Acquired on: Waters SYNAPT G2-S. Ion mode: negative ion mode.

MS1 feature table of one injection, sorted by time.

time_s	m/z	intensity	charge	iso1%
630	672.857	1.1e3	-	-
630	500.835	6.7e2	-	-
630	432.848	6.4e2	-	-
630	552.847	5.5e2	-	-
630	516.810	4.0e2	-	-
630	198.864	3.7e2	-	-
630	433.060	2.8e2	-	-
630	184.864	2.7e2	-	-
630	428.962	2.6e2	-	-
630	380.824	2.0e2	-	-
630	294.183	2.0e2	-	-
630	831.748	1.8e2	-	-
633	348.888	8.2e2	-	-
633	374.819	3.8e2	-	-
633	630.799	3.6e2	-	-
633	730.734	3.4e2	-	-
633	586.806	2.2e2	-	-
633	292.991	2.1e2	-	-
637	526.760	3.3e2	-	-
637	538.885	3.3e2	-	-
637	820.720	2.5e2	-	-
637	596.845	2.4e2	-	-
642	212.911	8.9e2	1	21
642	183.013	4.5e2	-	-
642	299.157	3.1e2	-	-
642	746.706	2.1e2	-	-
642	417.877	1.7e2	-	-
645	141.924	6.0e2	-	-
645	710.748	4.3e2	-	-
645	720.788	4.2e2	1	50
645	238.814	3.5e2	-	-
645	838.686	2.0e2	-	-
650	484.859	8.4e2	-	-
650	279.162	2.8e2	-	-
650	476.837	2.7e2	-	-
650	246.039	2.4e2	-	-
653	128.929	1.2e3	-	-
653	494.815	2.4e2	-	-
653	773.790	2.2e2	-	-
653	798.723	1.9e2	-	-
653	326.904	1.8e2	-	-
653	673.858	1.3e2	-	-
658	584.800	6.0e2	-	-
658	542.828	5.9e2	-	-
658	668.752	4.3e2	-	-
658	569.829	2.6e2	-	-
658	752.728	2.5e2	-	-
658	137.891	1.7e2	-	-
662	129.976	7.7e2	-	-
662	782.745	3.2e2	-	-
662	646.764	3.2e2	-	-
662	118.931	2.5e2	-	-
662	846.716	2.4e2	-	-
662	165.042	2.3e2	-	-
662	830.671	2.1e2	-	-
662	784.740	1.9e2	-	-
662	644.754	1.9e2	-	-
662	188.009	1.7e2	-	-
662	220.958	1.6e2	-	-
665	460.865	3.1e2	-	-
665	294.181	2.8e2	-	-
665	738.750	2.4e2	-	-
665	212.002	2.1e2	-	-
665	602.785	2.1e2	-	-
665	684.746	2.0e2	-	-
665	144.046	1.7e2	-	-
670	432.856	7.3e2	-	-
670	510.795	3.3e2	-	-
670	628.786	3.3e2	-	-
670	596.838	2.9e2	-	-
670	338.867	2.3e2	-	-
670	754.737	1.9e2	-	-
670	794.695	1.7e2	-	-
670	518.816	1.4e2	-	-
673	584.793	4.3e2	-	-
673	321.210	3.2e2	-	-
673	279.165	2.4e2	-	-
673	166.956	1.5e2	-	-
678	820.721	3.7e2	-	-
678	560.797	3.3e2	-	-
678	721.784	3.1e2	-	-
678	712.744	2.3e2	-	-
678	630.790	2.0e2	-	-
678	596.883	1.4e2	-	-
681	209.081	4.6e2	-	-
681	780.733	4.4e2	-	-
681	358.847	3.5e2	-	-
681	782.731	2.7e2	-	-
681	364.857	2.6e2	-	-
681	501.853	2.0e2	-	-
681	521.910	1.9e2	-	-
681	807.750	1.7e2	-	-
686	432.847	5.4e2	-	-
686	668.763	4.8e2	-	-
686	642.765	3.2e2	-	-
686	558.804	2.9e2	-	-
686	724.873	2.6e2	-	-
686	789.771	2.4e2	-	-
686	402.913	2.1e2	-	-
686	309.152	2.0e2	-	-
686	326.187	1.8e2	-	-
686	836.756	1.5e2	-	-
690	348.884	4.4e2	-	-
690	846.726	3.8e2	-	-
690	244.975	2.4e2	-	-
690	844.682	2.4e2	-	-
690	296.891	2.2e2	-	-
690	849.734	2.0e2	-	-
690	444.933	1.9e2	-	-
693	568.836	9.2e2	-	-
693	516.805	4.0e2	-	-
693	822.765	2.5e2	-	-
693	730.733	1.8e2	-	-
693	800.805	1.6e2	-	-
698	254.906	4.8e2	-	-
698	469.899	4.1e2	-	-
698	418.880	4.0e2	-	-
698	434.859	2.7e2	-	-
698	796.710	2.4e2	-	-
698	318.952	2.2e2	-	-
698	732.814	2.0e2	-	-
701	822.704	2.8e2	-	-
701	814.786	2.6e2	-	-
701	763.764	2.4e2	-	-
701	574.780	2.0e2	-	-
701	195.065	1.8e2	-	-
701	560.805	1.5e2	-	-
701	526.769	1.4e2	-	-
706	381.231	1.1e3	1	25
706	128.036	2.8e2	-	-
706	553.855	2.4e2	-	-
706	838.695	2.2e2	-	-
710	680.799	3.7e2	-	-
710	836.690	2.6e2	-	-
710	801.781	2.3e2	-	-
710	670.770	1.9e2	-	-
710	752.740	1.9e2	-	-
714	580.909	1.8e2	-	-
714	192.971	1.5e2	-	-
718	736.751	6.0e2	-	-
718	296.872	3.9e2	-	-
718	612.814	3.8e2	-	-
718	364.861	3.4e2	-	-
718	308.961	2.4e2	-	-
718	408.854	2.3e2	-	-
718	154.997	1.4e2	-	-
721	804.746	5.4e2	-	-
721	237.945	4.9e2	-	-
721	470.897	4.6e2	-	-
721	748.797	2.5e2	-	-
721	831.757	1.6e2	-	-
726	644.760	2.7e2	-	-
726	275.169	2.3e2	-	-
726	779.743	2.2e2	-	-
726	401.926	2.0e2	-	-
726	510.792	1.7e2	-	-
729	196.024	4.4e2	-	-
729	822.718	3.8e2	-	-
729	512.923	2.6e2	-	-
729	596.881	1.6e2	-	-
734	678.803	7.0e2	-	-
734	389.160	4.5e2	-	-
734	338.867	3.4e2	-	-
734	638.823	3.1e2	-	-
734	790.758	2.9e2	-	-
734	658.735	2.6e2	-	-
734	814.697	2.5e2	-	-
734	714.751	1.7e2	-	-
734	442.805	1.7e2	-	-
734	340.861	1.4e2	-	-
738	157.012	1.1e3	-	-
738	532.791	3.8e2	-	-
738	748.788	3.1e2	-	-
738	181.976	2.2e2	-	-
738	444.939	2.1e2	-	-
742	778.737	4.8e2	-	-
742	668.766	3.9e2	-	-
742	180.924	3.0e2	-	-
742	212.002	2.9e2	-	-
742	239.067	2.7e2	-	-
742	836.674	1.5e2	-	-
746	626.789	6.4e2	-	-
746	313.165	6.2e2	-	-
746	820.712	4.6e2	-	-
746	271.064	3.6e2	-	-
746	842.793	3.2e2	-	-
746	806.622	2.7e2	-	-
746	528.898	1.6e2	-	-
746	166.956	1.5e2	-	-
749	606.874	3.5e2	-	-
749	401.912	2.5e2	-	-
749	834.750	2.3e2	-	-
749	610.806	2.2e2	-	-
749	442.809	1.9e2	-	-
749	145.932	1.9e2	-	-
754	135.895	6.5e2	-	-
754	364.870	5.3e2	-	-
754	138.020	4.5e2	-	-
754	668.775	3.9e2	-	-
754	296.890	2.1e2	-	-
758	256.904	3.3e2	-	-
758	490.817	2.5e2	-	-
758	822.763	2.3e2	-	-
762	250.145	3.4e2	-	-
762	491.359	2.8e2	-	-
762	307.195	2.4e2	-	-
762	630.790	2.2e2	-	-
766	183.012	8.2e2	-	-
766	280.908	7.2e2	-	-
766	128.960	5.8e2	-	-
766	558.801	4.4e2	-	-
766	516.817	4.4e2	-	-
766	409.311	2.8e2	-	-
766	328.812	2.6e2	-	-
766	815.774	2.5e2	-	-
766	167.032	2.5e2	-	-
771	279.164	1.3e3	-	-
771	515.131	5.0e2	-	-
771	395.129	4.5e2	-	-
771	447.144	3.8e2	-	-
771	531.104	3.3e2	-	-
774	321.210	1.1e3	1	19
774	377.162	4.3e2	-	-
774	425.257	4.2e2	-	-
774	501.849	2.2e2	-	-
777	380.159	6.7e2	-	-
777	132.900	4.0e2	-	-
777	353.200	3.5e2	-	-
777	805.624	3.0e2	-	-
777	553.871	2.0e2	-	-
782	237.946	3.4e2	-	-
782	490.813	3.2e2	-	-
782	381.154	2.3e2	-	-
786	313.175	8.8e2	-	-
786	324.890	4.5e2	-	-
786	369.127	4.1e2	-	-
786	220.954	4.0e2	-	-
786	518.821	3.8e2	-	-
786	341.004	3.2e2	-	-
786	822.708	3.2e2	-	-
786	721.800	2.5e2	-	-
786	328.806	2.2e2	-	-
790	129.976	1.5e3	-	-
790	351.220	6.5e2	-	-
790	333.938	6.2e2	-	-
790	292.986	5.4e2	-	-
790	560.799	4.7e2	-	-
790	738.752	4.7e2	-	-
790	516.824	4.1e2	-	-
790	349.913	3.6e2	-	-
790	501.860	3.5e2	-	-
790	337.204	3.1e2	-	-
790	637.834	2.6e2	-	-
790	182.921	1.6e2	-	-
794	500.844	1.9e3	-	-
794	652.792	1.7e3	-	-
794	804.742	1.6e3	-	-
794	736.752	9.9e2	-	-
794	553.862	8.2e2	-	-
794	196.947	7.6e2	-	-
794	280.906	7.6e2	-	-
794	848.722	7.1e2	-	-
794	780.737	6.3e2	-	-
794	752.730	6.3e2	-	-
794	654.791	5.9e2	-	-
794	125.930	5.8e2	-	-
794	710.752	5.5e2	-	-
794	653.806	5.2e2	-	-
794	418.881	5.1e2	-	-
794	417.898	4.3e2	-	-
794	712.745	4.3e2	-	-
794	820.716	4.3e2	-	-
794	794.711	4.2e2	-	-
794	406.853	4.1e2	-	-
794	350.895	4.0e2	-	-
794	796.711	3.9e2	-	-
794	266.934	3.7e2	-	-
794	492.816	2.6e2	-	-
794	644.763	2.4e2	-	-
799	762.762	1.7e3	1	26
799	102.957	1.6e3	-	-
799	584.804	1.6e3	-	-
799	790.767	1.5e3	-	-
799	542.829	1.4e3	-	-
799	626.790	1.2e3	-	-
799	694.776	1.2e3	-	-
799	621.848	1.1e3	-	-
799	706.806	1.1e3	-	-
799	610.816	1.1e3	-	-
799	638.816	1.1e3	-	-
799	748.789	1.1e3	-	-
799	322.893	9.7e2	-	-
799	554.856	9.7e2	-	-
799	612.813	9.2e2	-	-
799	778.737	9.0e2	-	-
799	432.855	8.9e2	-	-
799	401.912	8.7e2	-	-
799	846.726	8.6e2	-	-
799	806.737	7.9e2	-	-
799	474.841	7.9e2	-	-
799	605.875	7.8e2	-	-
799	486.870	7.7e2	-	-
799	848.765	7.6e2	-	-
799	790.817	7.4e2	-	-
799	696.777	6.8e2	-	-
799	628.789	6.7e2	-	-
799	392.877	6.1e2	-	-
799	835.770	5.0e2	-	-
799	544.827	4.6e2	-	-
799	748.834	4.3e2	-	-
799	642.763	4.0e2	-	-
799	476.838	3.8e2	-	-
799	766.762	3.7e2	-	-
799	780.781	3.3e2	-	-
799	408.851	2.6e2	-	-
802	342.874	7.4e2	-	-
802	104.954	6.2e2	-	-
806	231.932	1.9e3	-	-
806	114.989	4.7e2	-	-
806	129.936	4.4e2	-	-
811	421.227	1.7e3	-	-
811	200.881	1.7e3	-	-
811	194.906	1.4e3	-	-
811	268.869	1.2e3	-	-
811	149.995	6.9e2	-	-
811	240.911	6.4e2	-	-
811	336.857	3.9e2	-	-
811	328.905	3.2e2	-	-
814	168.989	1.3e3	-	-
814	184.877	1.1e3	-	-
814	224.062	1.1e3	-	-
814	166.924	5.7e2	-	-
819	134.866	7.2e2	-	-
819	132.868	5.8e2	-	-
819	173.872	5.0e2	-	-
819	136.864	4.1e2	-	-
819	345.538	3.1e2	-	-
819	392.850	3.1e2	-	-
819	227.895	2.8e2	-	-
822	143.936	9.3e2	-	-
822	206.973	6.9e2	-	-
822	294.830	6.8e2	-	-
822	261.850	5.8e2	-	-
822	166.911	5.8e2	-	-
822	233.931	5.5e2	-	-
822	391.843	5.4e2	-	-
822	217.861	5.2e2	-	-
822	550.799	5.1e2	-	-
822	459.835	4.4e2	-	-
822	196.921	3.8e2	-	-
822	339.829	3.7e2	-	-
822	247.892	3.5e2	-	-
822	311.832	3.2e2	-	-
822	369.863	3.1e2	-	-
822	340.834	3.0e2	-	-
822	410.811	3.0e2	-	-
822	212.003	2.9e2	-	-
822	275.905	2.7e2	-	-
822	264.873	2.6e2	-	-
822	531.756	2.3e2	-	-
822	610.774	1.9e2	-	-
822	524.743	1.5e2	-	-
827	262.859	1.6e3	-	-
827	149.908	1.0e3	-	-
827	291.883	8.5e2	-	-
827	161.926	7.7e2	-	-
827	350.857	7.7e2	-	-
827	263.866	7.7e2	-	-
827	323.855	6.5e2	-	-
827	388.803	5.8e2	-	-
827	439.888	5.5e2	-	-
827	335.891	5.3e2	-	-
827	218.868	4.9e2	-	-
827	537.768	4.9e2	-	-
827	605.756	4.3e2	-	-
827	354.835	4.3e2	-	-
827	437.851	3.8e2	-	-
827	506.772	3.8e2	-	-
827	258.916	3.7e2	-	-
827	342.825	3.4e2	-	-
827	137.900	3.0e2	-	-
827	582.774	3.0e2	-	-
827	308.864	2.5e2	-	-
827	312.839	2.2e2	-	-
827	549.810	1.8e2	-	-
827	222.847	1.8e2	-	-
827	423.819	1.7e2	-	-
827	393.786	1.3e2	-	-
831	424.818	1.9e3	-	-
831	307.856	1.2e3	-	-
831	492.805	1.0e3	-	-
831	163.942	1.0e3	-	-
831	150.916	8.8e2	-	-
831	211.908	8.3e2	-	-
831	135.902	7.5e2	-	-
831	278.853	7.3e2	-	-
831	229.874	6.4e2	-	-
831	395.781	5.5e2	-	-
831	624.803	5.1e2	-	-
831	359.871	4.9e2	-	-
